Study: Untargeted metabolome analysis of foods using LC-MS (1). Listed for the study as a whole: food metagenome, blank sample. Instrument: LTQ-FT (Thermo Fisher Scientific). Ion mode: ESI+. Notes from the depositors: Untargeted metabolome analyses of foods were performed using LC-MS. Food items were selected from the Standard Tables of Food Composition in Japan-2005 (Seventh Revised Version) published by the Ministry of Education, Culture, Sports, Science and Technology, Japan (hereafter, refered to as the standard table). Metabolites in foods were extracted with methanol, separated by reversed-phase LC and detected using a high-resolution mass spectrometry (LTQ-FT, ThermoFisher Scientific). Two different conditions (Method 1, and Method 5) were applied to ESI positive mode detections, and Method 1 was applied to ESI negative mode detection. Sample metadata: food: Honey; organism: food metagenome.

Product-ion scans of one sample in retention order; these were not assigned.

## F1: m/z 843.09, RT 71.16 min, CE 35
282.2675  18
383.3586  18
609.5473  78
653.1893  44
662.3965  37
705.9222  89
752.8088  12
794.7634  100
797.0302  25
807.2738  50
824.2967  41

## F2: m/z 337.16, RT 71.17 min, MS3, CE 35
131.0107  6
145.1335  22
161.0433  7
166.9540  6
175.2259  5
178.9368  6
207.0086  7
209.1831  6
227.0114  7
239.1452  6
243.2779  13
253.1464  7
255.0778  7
273.2565  5
281.0178  5
301.4020  7
309.3340  19
319.3533  100

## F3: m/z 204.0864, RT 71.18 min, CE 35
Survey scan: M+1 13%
95.9189  22
113.9423  80
125.9338  24
127.0173  5
138.0246  29
143.9949  18
144.9576  3
150.0335  8
155.9188  23
167.9873  100
185.9721  39

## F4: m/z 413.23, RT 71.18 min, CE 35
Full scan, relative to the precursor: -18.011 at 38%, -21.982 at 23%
254.2744  12
268.1393  20
269.2397  17
279.2318  16
283.1007  22
285.3312  12
299.1869  23
301.1330  20
311.1207  18
313.2352  21
323.1413  13
325.7709  15
327.0211  12
341.1214  24
353.1288  18
355.3625  19
377.1435  26
395.2423  100

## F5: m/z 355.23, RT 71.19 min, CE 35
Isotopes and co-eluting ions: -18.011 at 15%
161.0597  4
221.1903  5
243.2411  6
261.2715  3
266.9595  4
330.8159  3
337.2935  100

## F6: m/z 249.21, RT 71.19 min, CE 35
114.9331  21
160.9242  7
170.9772  6
172.9990  100
175.0201  27
180.9552  7
189.0450  4
192.9666  10
195.1301  5
207.2129  10
220.9085  9
231.0239  28
240.2206  5

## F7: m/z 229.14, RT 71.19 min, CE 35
165.1570  6
182.9985  23
187.0054  6
193.1829  7
194.1650  8
211.0057  100
212.1286  3

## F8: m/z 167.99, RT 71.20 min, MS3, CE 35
98.2143  5
109.9671  74
124.0482  4
124.8760  10
125.9157  100
127.1023  10
137.8546  33
139.8515  3
149.9816  71

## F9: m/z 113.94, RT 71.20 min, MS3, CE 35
95.8285  100

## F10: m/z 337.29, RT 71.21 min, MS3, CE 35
159.0823  5
161.3147  4
162.9873  4
183.1363  6
195.0076  4
211.1068  7
227.2135  6
237.1935  9
240.6696  12
243.2012  22
253.3110  5
255.2228  6
259.1840  5
261.5814  13
293.5632  5
301.3283  6
309.2762  10
319.2855  100

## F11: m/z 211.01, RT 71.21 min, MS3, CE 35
92.9341  42
109.1746  13
126.6843  5
133.1149  12
134.9857  10
165.2152  100
167.1263  10
169.0569  19
181.3900  19
183.1398  6
193.1960  27
200.9358  9

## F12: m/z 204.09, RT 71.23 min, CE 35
95.9535  18
113.9255  67
125.9215  25
127.0689  4
138.0324  22
144.0341  8
150.0482  6
156.0321  18
161.9221  4
167.9433  100
186.0204  41

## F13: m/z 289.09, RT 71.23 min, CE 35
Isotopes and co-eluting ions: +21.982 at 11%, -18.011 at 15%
126.9130  66
176.9503  3
200.1867  8
211.0682  10
215.0106  5
222.9250  12
234.9101  8
241.1496  12
253.1009  24
271.1362  100
280.2117  11

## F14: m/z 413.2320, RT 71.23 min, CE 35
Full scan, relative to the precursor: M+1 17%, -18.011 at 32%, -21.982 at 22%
221.2640  14
241.2267  22
255.1278  23
269.1713  14
283.1518  27
284.9454  13
291.2819  14
295.9661  14
297.1475  37
299.1798  13
313.3269  14
319.2333  21
327.2062  15
339.2849  17
341.2938  23
367.1579  14
377.3506  33
395.3776  100

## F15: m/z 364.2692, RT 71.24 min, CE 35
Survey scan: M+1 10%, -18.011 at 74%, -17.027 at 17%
122.9467  7
148.9240  14
153.0349  13
175.2134  7
184.9818  8
203.1366  54
224.9059  7
240.9896  12
273.2394  8
274.3076  24
275.3300  29
293.3040  13
295.2383  10
301.0319  7
305.1897  32
346.1480  100
347.1886  25
355.3683  11

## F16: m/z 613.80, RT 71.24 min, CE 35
218.8040  36
249.2750  54
380.3833  26
420.3834  100
433.4705  43
525.4837  55
559.3665  61
595.7759  40

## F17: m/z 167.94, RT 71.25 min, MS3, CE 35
109.9113  67
121.9801  5
125.1240  4
126.0219  30
127.0896  16
137.8899  6
150.0869  100

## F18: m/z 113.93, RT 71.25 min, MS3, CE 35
95.8635  100

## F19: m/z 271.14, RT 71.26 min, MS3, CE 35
84.9027  12
119.1766  6
128.8850  18
145.0289  10
169.1998  5
178.6434  9
200.9442  5
207.2206  16
234.9918  16
243.2902  23
253.1631  100

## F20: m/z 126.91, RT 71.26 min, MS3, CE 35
70.9992  100

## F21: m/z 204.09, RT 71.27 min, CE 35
95.9824  16
109.9686  3
113.9787  73
125.8765  20
126.9889  4
137.9579  31
144.0880  15
149.9569  7
156.0092  19
161.9716  4
167.9039  100
186.0632  33

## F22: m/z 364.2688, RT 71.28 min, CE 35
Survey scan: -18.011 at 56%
156.1870  17
159.2080  12
185.0262  40
202.9892  86
237.2446  12
259.1033  12
274.1668  49
275.0960  62
277.2921  14
305.0550  27
316.2740  17
318.3485  25
320.2168  47
328.9739  59
335.1611  26
346.2716  100
347.1090  80
355.2643  35

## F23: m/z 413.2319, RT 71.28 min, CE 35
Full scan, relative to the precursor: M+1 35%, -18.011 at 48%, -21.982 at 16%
237.1293  8
241.2383  9
255.1877  10
269.2060  13
283.1265  8
285.2582  8
291.3521  10
299.2660  14
301.3382  22
311.2541  9
313.2537  11
325.3435  16
327.2835  10
339.2207  11
353.2703  13
355.3318  10
377.2389  11
395.2161  100

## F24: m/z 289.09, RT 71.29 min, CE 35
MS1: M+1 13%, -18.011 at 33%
126.9534  58
144.9758  4
163.0164  4
178.0078  3
187.1942  4
205.2020  9
211.0817  6
222.9719  8
227.1606  7
229.0831  5
235.1900  5
240.9248  6
253.0518  24
261.1438  7
271.0869  100
280.1087  29
280.7579  3

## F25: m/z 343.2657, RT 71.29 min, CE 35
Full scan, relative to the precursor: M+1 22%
252.8414  4
307.1957  5
325.2873  100

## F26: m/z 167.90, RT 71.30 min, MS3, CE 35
109.9211  100
121.9742  4
125.9886  85
127.0493  17
137.9968  23
139.9892  7
150.0190  68

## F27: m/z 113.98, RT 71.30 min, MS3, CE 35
95.9541  100

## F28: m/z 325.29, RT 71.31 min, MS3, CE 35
87.1044  10
95.1828  13
109.1431  13
138.9320  8
143.1793  9
151.2223  7
169.1163  15
171.0043  14
173.2786  10
183.2785  7
199.2252  7
247.3338  57
255.3378  12
281.2316  6
283.3757  9
289.2931  24
296.9940  33
307.3781  100

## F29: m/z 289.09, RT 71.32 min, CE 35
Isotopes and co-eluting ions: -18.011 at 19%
126.9926  48
144.9949  9
147.0629  6
162.8673  7
169.0464  4
171.1972  4
193.1075  4
200.1978  4
207.0176  4
211.0380  7
242.9993  4
253.1654  21
259.2967  3
271.0659  100
271.9907  4
280.2274  49

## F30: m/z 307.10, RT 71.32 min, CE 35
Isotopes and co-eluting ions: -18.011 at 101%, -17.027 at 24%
145.0319  78
199.0493  6
214.2075  6
217.0948  10
222.8938  9
234.9284  5
241.2105  21
242.9865  9
247.0224  8
263.1529  5
271.0681  38
279.2054  10
289.0763  100
289.9970  11

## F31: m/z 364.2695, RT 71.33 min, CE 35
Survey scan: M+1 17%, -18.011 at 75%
159.0335  9
185.1372  24
196.9634  10
203.1154  11
205.2151  12
235.1812  28
268.9565  9
273.0664  31
274.3451  71
277.2029  19
287.2518  18
301.2187  9
310.0506  13
327.7681  43
328.9358  39
345.9811  35
347.2283  100
354.7852  14

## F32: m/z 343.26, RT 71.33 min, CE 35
307.2766  4
325.1851  100

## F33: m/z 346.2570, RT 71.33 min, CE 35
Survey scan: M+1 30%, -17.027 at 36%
141.1181  12
174.9489  10
179.1003  11
182.9451  11
200.1526  10
213.1713  13
235.0732  13
241.1256  10
257.0914  18
275.2573  78
293.3063  29
297.0845  27
310.2140  12
311.1961  11
327.1433  21
328.3365  100
329.3394  15
332.1782  17

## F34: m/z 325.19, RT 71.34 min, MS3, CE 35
95.1932  6
152.4025  4
157.2176  3
169.2185  3
215.1870  11
225.0172  11
238.8549  17
247.3228  9
297.2878  33
307.2607  100

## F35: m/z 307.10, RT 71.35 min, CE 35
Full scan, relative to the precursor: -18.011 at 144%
144.9953  29
199.2245  5
200.1008  7
205.1815  4
206.7599  5
208.0643  5
210.8705  10
241.0261  7
242.9104  9
247.1261  10
249.1012  5
253.1205  6
261.1436  30
270.8195  11
279.0800  6
288.2097  8
289.1307  100
290.1515  7

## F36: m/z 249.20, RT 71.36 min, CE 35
109.0314  3
116.8598  16
124.8459  3
132.9822  7
172.9740  100
185.0472  3
221.2775  4
231.1094  35

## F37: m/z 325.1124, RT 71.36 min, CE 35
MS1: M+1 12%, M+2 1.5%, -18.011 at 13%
200.0469  3
213.0671  4
223.8388  4
236.0493  5
260.0778  4
268.1892  16
269.1945  100
270.3395  14
271.9204  5
285.2128  6
289.3383  7
289.9771  42
294.9833  3
296.0148  5
308.1412  23
309.1535  5

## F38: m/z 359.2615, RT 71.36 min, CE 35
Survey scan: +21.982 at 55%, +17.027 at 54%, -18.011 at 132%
120.9280  3
251.2162  10
265.2038  8
268.3168  3
320.9277  4
323.3739  8
328.3069  4
341.2917  100
350.3797  4

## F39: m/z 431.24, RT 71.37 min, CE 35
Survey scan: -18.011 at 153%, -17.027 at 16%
153.1644  32
202.0942  15
209.0216  41
273.0221  20
297.1794  44
309.2939  78
320.9902  46
325.3079  17
327.1256  56
339.0682  50
343.2861  45
356.2733  14
357.1630  65
377.4572  18
390.2039  16
395.0993  24
397.4582  100
413.0418  62

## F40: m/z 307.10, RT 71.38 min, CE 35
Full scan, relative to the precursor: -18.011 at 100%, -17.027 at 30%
126.8306  6
145.0544  83
151.0042  13
179.2220  12
191.1180  13
200.8968  6
219.0723  17
223.2179  12
228.9851  18
241.0635  15
242.9702  23
251.3113  8
253.1112  14
261.0389  23
263.2195  6
270.9040  52
286.0207  11
288.9881  100

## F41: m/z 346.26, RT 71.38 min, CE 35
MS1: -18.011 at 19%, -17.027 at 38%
183.0402  18
210.9583  32
214.2609  12
219.1833  11
241.1592  16
262.8265  11
275.1727  46
293.2873  47
297.3619  15
304.2900  13
305.0742  18
309.8986  38
311.0883  18
315.1484  20
326.3195  12
328.1576  100
329.0394  47
337.0756  20

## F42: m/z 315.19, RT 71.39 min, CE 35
147.0944  100
187.1481  21
226.9229  3
269.2462  32
279.0432  3
282.9428  3
297.1371  24
298.0370  4

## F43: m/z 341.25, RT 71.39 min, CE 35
217.0126  3
238.9399  5
247.3013  3
259.1708  5
260.2933  5
323.3457  100

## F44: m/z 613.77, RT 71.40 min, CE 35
186.2125  28
399.2780  79
431.1871  57
447.1260  32
450.4095  39
472.4020  33
479.4094  53
481.2737  50
482.8609  39
495.5740  28
499.1420  32
553.2526  55
554.1396  48
558.6312  27
568.9199  29
577.3467  44
592.0281  67
595.3016  100

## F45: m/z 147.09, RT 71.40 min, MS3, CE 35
90.8531  22
104.9714  6
119.0851  100

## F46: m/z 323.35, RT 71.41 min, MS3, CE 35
104.7445  3
107.1749  8
108.9541  9
122.8127  22
149.1948  25
165.0091  12
169.0314  6
179.1585  7
211.3322  5
221.2282  18
241.0290  4
245.1014  7
247.5485  4
291.2870  24
305.1913  100

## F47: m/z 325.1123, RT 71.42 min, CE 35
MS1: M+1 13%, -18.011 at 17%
126.9440  4
144.9059  6
162.9088  10
212.0880  3
247.1673  4
253.1821  4
258.7337  8
268.1747  100
269.1883  56
271.1073  26
288.1271  9
288.9067  72
307.1219  25

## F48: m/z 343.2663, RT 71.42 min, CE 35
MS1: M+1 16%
253.2116  3
307.2843  5
325.2946  100

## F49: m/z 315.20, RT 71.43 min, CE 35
147.0397  100
187.1007  36
226.9651  11
242.2621  3
269.1785  47
279.2467  11
287.2946  5
297.2132  34

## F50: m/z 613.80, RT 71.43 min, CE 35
336.3206  22
383.9440  21
414.4264  24
487.2505  40
537.0635  31
569.2428  49
576.8223  100
596.3244  19

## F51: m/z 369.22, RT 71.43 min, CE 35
177.1062  4
180.9371  9
195.9754  8
197.0307  6
203.1930  10
211.2482  11
221.8239  8
227.1656  6
232.9768  5
238.0730  8
241.1400  24
248.1620  26
267.1309  36
269.1403  6
281.1362  17
295.1720  4
333.3050  28
351.2341  100

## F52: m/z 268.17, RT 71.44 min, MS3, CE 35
165.8805  40
211.9724  100
213.5576  17
252.1548  22

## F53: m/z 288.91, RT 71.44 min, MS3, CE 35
154.9007  77
194.4638  33
261.1367  100

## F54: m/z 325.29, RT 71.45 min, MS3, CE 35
121.0705  5
154.9568  12
156.9208  10
169.1313  10
177.5291  5
182.9663  12
184.9765  9
211.0724  11
215.3243  5
225.3400  6
247.1201  22
249.5109  5
277.2492  8
285.0911  5
293.2163  6
297.1782  18
305.2921  9
307.3551  100

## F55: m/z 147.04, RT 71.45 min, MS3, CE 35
106.9084  5
119.0327  100
129.1352  16
142.9220  9

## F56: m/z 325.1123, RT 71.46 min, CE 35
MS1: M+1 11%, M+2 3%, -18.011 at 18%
144.9073  9
162.8798  11
199.1673  3
223.2745  3
247.1040  5
252.8852  14
259.2403  3
268.0983  37
269.1992  42
271.0798  22
283.1980  4
288.9175  100
297.2878  3
307.1882  19

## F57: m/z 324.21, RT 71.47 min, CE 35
212.1459  3
268.1237  100

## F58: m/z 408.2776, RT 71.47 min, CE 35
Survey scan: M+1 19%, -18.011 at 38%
188.9999  17
203.9034  11
228.0317  11
255.3010  20
269.3014  15
276.3263  15
278.8239  11
283.8020  12
328.2268  20
350.1308  44
355.1708  100
359.2391  22
362.2019  52
373.0705  26
374.2834  39
389.9138  64
390.9229  41
398.7642  18

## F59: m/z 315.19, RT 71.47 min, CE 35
146.9701  100
187.1576  30
227.0564  5
269.1226  40
279.2542  4
287.2688  4
297.2918  21

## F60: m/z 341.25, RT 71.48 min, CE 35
247.1721  3
323.3503  100

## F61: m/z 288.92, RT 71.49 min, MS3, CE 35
144.9273  15
160.9721  24
202.9371  17
210.8185  7
225.5269  32
253.4204  13
271.1663  100

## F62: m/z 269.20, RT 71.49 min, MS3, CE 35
122.0399  9
211.9769  13
213.1311  100
253.1934  17

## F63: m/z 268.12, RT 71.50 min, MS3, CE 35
212.0415  100
252.2044  6

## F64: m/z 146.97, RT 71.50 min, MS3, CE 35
119.1228  100
129.1527  24

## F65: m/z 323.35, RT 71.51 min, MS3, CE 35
109.1734  12
135.2879  19
167.1887  8
168.9904  12
183.1116  17
195.0911  8
197.0310  16
199.0645  10
221.0802  10
227.2430  26
245.2101  8
247.3155  34
253.1847  16
259.3043  12
277.2340  9
287.4391  7
295.2542  21
305.2609  100

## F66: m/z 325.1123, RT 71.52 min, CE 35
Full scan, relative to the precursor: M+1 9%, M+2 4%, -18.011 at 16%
162.9116  6
253.0316  4
268.1948  100
269.1609  33
270.9532  11
288.8365  62
307.1691  17

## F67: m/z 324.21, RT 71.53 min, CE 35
268.2503  100

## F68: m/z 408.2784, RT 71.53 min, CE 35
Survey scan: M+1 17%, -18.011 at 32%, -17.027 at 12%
212.7901  5
256.2374  7
261.1781  7
263.2090  10
265.1048  8
294.1487  7
304.3613  8
313.0421  5
318.3062  19
330.2946  8
337.3673  18
341.2912  9
348.3932  5
355.1602  15
364.4358  5
377.6892  9
390.2754  100
391.2864  28

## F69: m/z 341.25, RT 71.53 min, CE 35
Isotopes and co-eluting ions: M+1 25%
245.2618  3
247.1005  5
305.1933  4
323.3579  100

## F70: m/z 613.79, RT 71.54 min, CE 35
388.3376  18
413.1669  47
475.0633  88
508.9437  100

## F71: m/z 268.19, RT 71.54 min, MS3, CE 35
212.1142  100
252.1241  7

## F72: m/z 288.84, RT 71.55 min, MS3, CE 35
144.9514  67
158.9279  50
173.0505  44
183.2903  100
187.3772  38
253.1810  39
261.0720  50
271.1893  39

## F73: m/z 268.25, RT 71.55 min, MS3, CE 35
212.0250  100
252.1412  6

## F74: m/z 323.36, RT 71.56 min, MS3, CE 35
95.1136  12
107.2195  27
137.0831  12
156.9953  13
163.0124  13
165.0233  20
168.8911  26
185.1429  44
226.9991  21
245.3462  24
247.3423  44
253.1057  13
266.9446  23
269.5147  11
279.0381  11
287.3903  21
295.6060  73
305.1378  100
